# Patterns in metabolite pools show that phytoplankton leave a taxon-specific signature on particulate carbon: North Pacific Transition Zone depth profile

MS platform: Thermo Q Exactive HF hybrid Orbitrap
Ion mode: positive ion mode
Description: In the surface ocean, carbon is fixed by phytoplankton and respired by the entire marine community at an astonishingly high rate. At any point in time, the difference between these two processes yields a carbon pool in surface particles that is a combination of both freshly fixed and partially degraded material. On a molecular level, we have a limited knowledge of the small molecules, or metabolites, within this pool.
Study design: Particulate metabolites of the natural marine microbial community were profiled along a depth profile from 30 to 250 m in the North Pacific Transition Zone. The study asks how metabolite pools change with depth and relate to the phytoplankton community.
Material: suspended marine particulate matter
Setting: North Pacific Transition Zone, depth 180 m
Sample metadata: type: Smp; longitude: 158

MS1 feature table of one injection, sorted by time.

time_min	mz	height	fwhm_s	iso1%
6.96	183.113	4.0e4	58	-
6.97	76.111	7.8e4	6	-
6.97	91.095	5.0e4	132	-
6.97	280.121	4.4e4	49	-
6.97	354.051	4.2e4	7	-
6.99	286.148	4.4e4	12	-
6.99	316.285	4.1e4	9	-
6.99	396.168	3.4e4	8	-
6.99	156.138	2.5e4	4	-
7.00	249.123	5.7e4	64	-
7.00	323.138	5.4e4	12	-
7.00	166.109	3.8e4	10	-
7.00	138.091	3.3e4	13	-
7.00	221.129	2.6e4	7	-
7.03	281.150	3.9e4	16	-
7.03	136.076	3.5e4	20	-
7.03	242.158	3.4e4	14	-
7.03	315.043	3.2e4	18	-
7.03	135.092	3.1e4	6	-
7.03	111.075	3.0e4	8	-
7.05	487.654	3.9e4	12	-
7.05	206.129	3.7e4	22	-
7.06	127.050	1.0e5	139	-
7.06	199.181	3.7e4	7	-
7.08	93.045	3.6e4	9	-
7.08	112.062	3.6e4	17	-
7.08	122.097	3.5e4	16	-
7.09	446.665	3.5e4	5	-
7.09	228.134	2.7e4	11	-
7.11	134.118	5.9e4	64	-
7.12	422.184	6.7e4	63	-
7.12	114.055	5.6e4	59	-
7.12	353.353	3.9e4	5	-
7.14	113.084	5.6e4	78	-
7.14	202.108	4.8e4	14	-
7.14	219.124	4.1e4	28	-
7.14	140.071	4.0e4	11	-
7.14	193.144	3.9e4	27	-
7.14	173.129	3.7e4	16	-
7.14	154.072	3.7e4	16	-
7.14	356.938	3.7e4	14	-
7.14	133.076	3.4e4	21	-
7.14	249.185	3.3e4	12	-
7.14	226.211	3.2e4	10	-
7.14	168.088	2.9e4	5	-
7.15	261.160	6.0e4	94	-
7.15	195.123	5.7e4	31	-
7.15	332.186	4.4e4	14	-
7.15	240.123	4.0e4	14	-
7.15	149.014	3.2e4	19	-
7.15	208.108	3.1e4	11	-
7.17	162.113	1.5e5	20	-
7.17	196.108	7.7e4	61	-
7.17	90.055	5.1e4	99	-
7.17	142.123	5.0e4	135	-
7.17	456.658	4.6e4	23	-
7.17	225.123	4.2e4	8	-
7.17	301.176	3.5e4	14	-
7.18	210.113	5.1e4	64	-
7.18	634.271	4.6e4	34	-
7.18	200.128	3.7e4	11	-
7.18	185.092	3.2e4	10	-
7.20	187.144	1.3e5	24	-
7.20	168.077	1.1e5	414	-
7.20	73.077	1.1e5	6	-
7.20	131.082	1.0e5	23	-
7.20	89.035	7.9e4	9	-
7.20	170.092	7.5e4	91	-
7.20	145.097	7.1e4	14	-
7.20	100.051	7.0e4	10	-
7.20	115.087	6.8e4	14	-
7.20	165.077	6.2e4	59	-
7.20	144.077	6.1e4	24	-
7.20	130.061	5.8e4	8	-
7.20	158.092	5.6e4	16	-
7.20	212.895	4.8e4	23	-
7.20	190.050	4.7e4	17	-
7.20	132.077	4.6e4	11	-
7.20	156.113	4.5e4	23	-
7.20	130.050	3.9e4	14	-
7.20	173.092	3.8e4	11	-
7.20	339.920	3.5e4	7	-
7.20	107.050	3.4e4	9	-
7.20	149.931	3.2e4	13	-
7.20	159.077	3.0e4	10	-
7.21	174.113	1.3e5	22	-
7.21	188.128	5.5e4	124	-
7.21	108.081	4.9e4	14	-
7.21	97.992	4.8e4	10	-
7.21	316.285	3.9e4	6	-
7.21	340.165	3.9e4	17	-
7.21	232.138	3.4e4	15	-
7.21	218.103	3.2e4	9	-
7.21	161.082	3.2e4	6	-
7.21	282.120	3.1e4	5	-
7.23	96.058	7.8e4	105	-
7.23	302.139	4.1e4	6	-
7.23	238.915	4.0e4	20	-
7.23	203.129	3.3e4	11	-
7.23	150.092	3.1e4	5	-
7.24	180.044	5.4e4	33	-
7.24	184.133	4.4e4	17	-
7.24	174.103	4.4e4	26	-
7.24	354.051	4.3e4	11	-
7.24	398.994	3.8e4	12	-
7.26	152.118	4.3e4	14	-
7.26	474.145	4.3e4	4	-
7.26	373.963	3.5e4	4	-
7.26	659.252	3.4e4	5	-
7.27	182.118	1.3e5	23	-
7.27	340.619	6.4e4	54	-
7.27	166.975	6.4e4	15	-
7.27	215.103	5.9e4	32	-
7.27	183.113	4.8e4	13	-
7.27	385.197	4.8e4	12	-
7.29	152.047	8.0e4	21	-
7.29	446.865	6.6e4	12	-
7.29	153.066	6.0e4	156	-
7.29	158.081	5.8e4	15	-
7.30	275.143	7.1e4	14	-
7.30	63.058	5.3e4	48	-
7.32	189.123	1.6e5	17	-
7.32	458.883	1.1e5	24	-
7.32	256.166	6.6e4	97	-
7.32	199.181	5.9e4	10	-
7.32	291.068	5.7e4	16	-
7.33	425.178	1.6e5	99	-
7.33	181.097	8.7e4	9	-
7.35	172.097	1.3e5	20	-
7.35	421.200	8.8e4	42	-
7.35	192.123	6.3e4	15	-
7.36	183.161	1.3e5	54	-
7.36	118.051	8.0e4	7	-
7.36	229.118	7.5e4	60	-
7.37	126.078	1.3e5	113	-
7.37	384.221	1.2e5	26	-
7.37	498.147	1.2e5	9	-
7.37	105.074	8.5e4	37	-
7.37	868.343	7.9e4	10	-
7.37	350.612	7.6e4	14	-
7.37	329.280	7.1e4	80	-
7.37	299.160	6.9e4	16	-
7.39	353.207	9.8e4	43	-
7.39	231.124	7.9e4	19	-
7.39	593.199	7.2e4	18	-
7.40	561.700	1.2e5	11	-
7.40	391.284	7.7e4	48	-
7.42	445.274	1.1e5	12	-
7.43	340.123	1.6e5	74	-
7.43	370.234	1.0e5	23	-
7.45	117.967	1.6e5	19	-
7.45	309.967	7.9e4	7	-
7.46	117.996	1.5e5	9	-
7.46	118.051	1.0e5	11	-
7.46	227.139	1.0e5	4	-
7.46	205.127	7.3e4	14	-
7.48	323.175	1.0e5	17	-
7.48	96.045	6.1e4	5	-
7.49	221.035	1.1e5	18	-
7.49	593.199	1.0e5	11	-
7.49	311.965	8.9e4	14	-
7.49	236.910	7.0e4	11	-
7.51	125.090	1.6e5	297	-
7.51	123.092	1.4e5	8	-
7.51	278.212	8.1e4	53	-
7.51	223.033	6.2e4	5	-
7.51	98.061	6.2e4	15	-
7.52	138.066	1.6e5	128	-
7.52	118.205	1.3e5	17	-
7.52	288.192	1.3e5	15	-
7.52	96.057	9.1e4	14	-
7.52	354.940	9.0e4	23	-
7.52	60.082	8.9e4	11	-
7.52	384.221	8.3e4	17	-
7.54	102.055	1.3e5	22	-
7.54	336.181	9.1e4	21	-
7.54	272.970	8.2e4	17	-
7.54	214.127	6.2e4	11	-
7.55	112.076	1.0e5	50	-
7.55	107.061	8.1e4	10	-
7.57	227.526	1.1e5	12	-
7.57	180.113	7.2e4	60	-
7.58	126.078	1.1e5	92	-
7.58	329.280	7.2e4	17	-
7.58	281.888	7.0e4	15	-
7.58	232.119	5.5e4	135	-
7.58	89.108	4.4e4	27	-
7.60	145.979	1.1e5	70	-
7.60	340.620	9.2e4	4	-
7.60	313.044	4.2e4	18	-
7.61	428.276	7.4e4	22	-
7.61	243.149	6.8e4	60	-
7.61	133.032	6.7e4	11	-
7.61	251.054	3.5e4	7	-
7.61	93.045	3.4e4	13	-
7.63	242.150	1.3e5	11	-
7.63	210.087	8.9e4	107	-
7.63	183.077	7.7e4	11	-
7.63	364.165	7.0e4	16	-
7.63	399.911	6.8e4	35	-
7.63	231.124	6.3e4	40	-
7.63	268.104	6.3e4	11	-
7.63	128.071	6.3e4	24	-
7.63	148.039	5.3e4	29	-
7.63	232.138	3.5e4	6	-
7.63	394.189	3.3e4	8	-
7.63	284.197	3.3e4	18	-
7.64	461.140	1.6e5	71	-
7.64	578.274	1.1e5	85	-
7.64	166.108	8.4e4	14	-
7.64	266.223	6.7e4	48	-
7.64	323.175	6.2e4	38	-
7.64	445.274	5.7e4	19	-
7.64	336.326	4.6e4	10	-
7.64	340.165	4.3e4	21	-
7.64	194.093	4.2e4	56	-
7.64	100.051	4.1e4	15	-
7.64	211.144	3.4e4	6	-
7.66	107.072	1.4e5	15	-
7.66	257.152	1.4e5	16	-
7.66	165.102	8.5e4	103	-
7.66	625.702	7.5e4	11	-
7.66	519.156	5.7e4	20	-
7.66	487.655	5.0e4	14	-
7.66	249.124	4.9e4	19	-
7.66	179.118	4.8e4	14	-
7.66	124.112	4.6e4	46	-
7.66	261.160	4.1e4	15	-
7.66	167.118	3.6e4	15	-
7.66	165.077	3.5e4	17	-
7.66	85.052	3.5e4	7	-
7.67	96.058	6.3e4	44	-
7.67	178.097	6.1e4	100	-
7.67	216.124	6.0e4	64	-
7.67	593.146	5.6e4	15	-
7.67	190.050	4.3e4	19	-
7.67	136.062	3.4e4	4	-
7.67	128.107	3.3e4	12	-
7.69	624.699	5.1e4	22	-
7.69	339.921	3.6e4	4	-
7.69	251.985	3.3e4	7	-
7.70	127.070	8.1e4	65	-
7.70	122.060	5.0e4	38	-
7.70	579.688	4.9e4	15	-
7.70	312.910	4.8e4	48	-
7.70	113.035	4.0e4	9	-
7.70	869.340	3.8e4	4	-
7.70	177.055	2.8e4	9	-
7.72	130.050	5.1e4	12	-
7.72	175.087	4.3e4	64	-
7.72	297.160	3.8e4	17	-
7.72	86.072	3.0e4	6	-
7.73	176.092	1.1e5	22	-
7.73	97.040	1.0e5	188	-
7.73	126.091	5.6e4	71	-
7.73	100.059	4.6e4	32	-
7.73	256.300	4.6e4	15	-
7.73	191.129	4.1e4	10	-
7.73	108.056	3.8e4	44	-
7.73	208.108	3.0e4	10	-
7.75	124.076	8.2e4	88	-
7.75	152.118	4.6e4	18	-
7.75	219.124	4.1e4	20	-
7.75	156.113	3.3e4	7	-
7.75	192.139	3.1e4	7	-
7.76	181.097	6.6e4	47	-
7.76	547.701	5.5e4	10	-
7.76	184.108	3.3e4	8	-
7.78	228.196	9.3e4	47	-
7.78	109.102	4.9e4	136	-
7.78	313.996	3.3e4	6	-
7.78	285.181	2.8e4	6	-
7.78	140.071	2.7e4	5	-
7.80	136.062	4.2e4	23	-
7.80	64.065	3.3e4	25	-
7.81	182.129	4.7e4	37	-
7.81	169.127	4.4e4	21	-
7.81	195.124	3.8e4	10	-
7.81	174.103	3.5e4	12	-
7.83	164.118	5.2e4	69	-
7.84	93.138	1.6e5	15	-
7.84	317.135	6.6e4	41	-
7.84	177.113	5.4e4	65	-
7.84	184.133	4.4e4	22	-
7.84	284.295	3.7e4	15	-
7.84	122.097	3.6e4	17	-
7.84	177.077	3.3e4	12	-
7.84	197.129	3.2e4	9	-
7.84	251.054	3.0e4	7	-
7.86	137.130	5.1e4	15	-
7.86	169.072	3.7e4	11	-
7.86	112.059	3.4e4	5	-
7.86	211.144	3.3e4	7	-
7.87	242.223	4.6e4	15	-
7.87	140.146	4.1e4	15	-
7.89	115.095	5.3e4	21	-
7.89	302.139	4.7e4	11	-
7.89	149.071	4.4e4	86	-
7.89	92.132	4.2e4	18	-
7.89	161.092	3.2e4	4	-
7.90	188.128	5.2e4	47	-
7.90	185.092	3.0e4	18	-
7.92	152.071	1.1e5	17	-
7.92	280.264	9.5e4	49	-
7.92	153.074	6.0e4	26	-
7.92	200.103	5.9e4	64	-
7.92	205.109	5.5e4	81	-
7.92	133.076	4.5e4	35	-
7.92	138.090	2.9e4	6	-
7.93	141.031	4.5e4	12	-
7.93	142.123	3.4e4	17	-
7.95	172.097	4.8e4	23	-
7.96	269.088	1.2e5	21	-
7.96	205.097	1.2e5	17	-
7.96	188.071	1.0e5	17	-
7.96	291.069	8.2e4	51	-
7.96	446.665	5.6e4	35	-
7.96	141.034	4.5e4	9	-
7.96	487.655	3.9e4	7	-
7.96	615.262	3.5e4	13	-
7.96	313.044	3.5e4	5	-
7.96	274.274	3.1e4	6	-
7.96	253.060	2.9e4	9	-
7.98	146.081	6.4e4	25	-
7.98	159.076	5.1e4	27	-
7.98	686.689	4.2e4	8	-
7.98	140.062	4.0e4	12	-
7.98	225.123	3.6e4	23	-
7.99	212.033	1.6e5	76	-
7.99	115.087	1.5e5	5	-
7.99	145.097	1.4e5	4	-
7.99	105.043	1.3e5	22	-
7.99	85.077	1.3e5	4	-
7.99	84.056	1.2e5	6	-
7.99	105.066	1.2e5	81	-
7.99	144.077	1.1e5	4	-
7.99	117.103	1.0e5	8	-
7.99	137.082	1.0e5	4	-
7.99	170.093	9.9e4	4	-
7.99	132.077	9.4e4	4	-
7.99	88.051	9.3e4	22	-
7.99	100.040	9.3e4	45	-
7.99	85.040	9.1e4	23	-
7.99	130.061	8.9e4	4	-
7.99	102.075	8.8e4	25	-
7.99	115.050	7.4e4	38	-
7.99	158.093	7.3e4	7	-
7.99	179.093	7.3e4	39	-
7.99	60.056	7.2e4	6	-
7.99	139.098	6.4e4	28	-
7.99	156.113	6.2e4	15	-
7.99	196.108	6.0e4	37	-
7.99	123.055	6.0e4	126	-
7.99	114.055	5.5e4	68	-
7.99	150.113	5.2e4	159	-
7.99	169.109	5.2e4	42	-
7.99	173.092	4.9e4	36	-
7.99	110.080	4.9e4	28	-
7.99	173.128	4.8e4	23	-
7.99	113.035	4.8e4	16	-
7.99	227.527	4.5e4	8	-
7.99	149.014	3.7e4	5	-
7.99	85.051	3.7e4	11	-
7.99	174.124	3.6e4	7	-
7.99	93.045	3.2e4	10	-
7.99	168.102	3.2e4	12	-
7.99	332.186	3.0e4	17	-
7.99	105.034	2.9e4	15	-
8.01	127.062	1.3e5	83	-
8.01	110.060	1.0e5	133	-
8.01	167.154	6.5e4	42	-
8.01	145.076	5.1e4	121	-
8.01	136.076	4.5e4	13	-
8.01	179.118	4.0e4	15	-
8.01	396.169	4.0e4	19	-
8.01	243.134	3.9e4	10	-
8.01	361.603	3.6e4	5	-
8.01	695.324	3.4e4	7	-
8.02	191.089	1.0e5	12	-
8.02	448.164	4.2e4	24	-
8.02	161.096	3.3e4	13	-
8.02	211.108	3.2e4	14	-
8.04	208.116	1.4e5	15	-
8.04	210.076	5.3e4	5	-
8.04	474.144	5.3e4	7	-
8.04	171.084	3.8e4	27	-
8.04	105.045	3.5e4	29	-
8.04	149.931	3.1e4	21	-
8.05	446.865	3.8e4	19	-
8.05	498.648	3.6e4	15	-
8.07	212.895	6.7e4	67	-
8.07	592.700	5.0e4	25	-
8.07	593.146	4.6e4	14	-
8.07	261.160	4.4e4	11	-
8.07	530.145	3.8e4	8	-
8.07	245.150	3.7e4	14	-
8.07	154.086	3.6e4	21	-
8.07	89.108	3.6e4	18	-
8.07	176.118	3.2e4	32	-
8.07	315.043	2.7e4	11	-
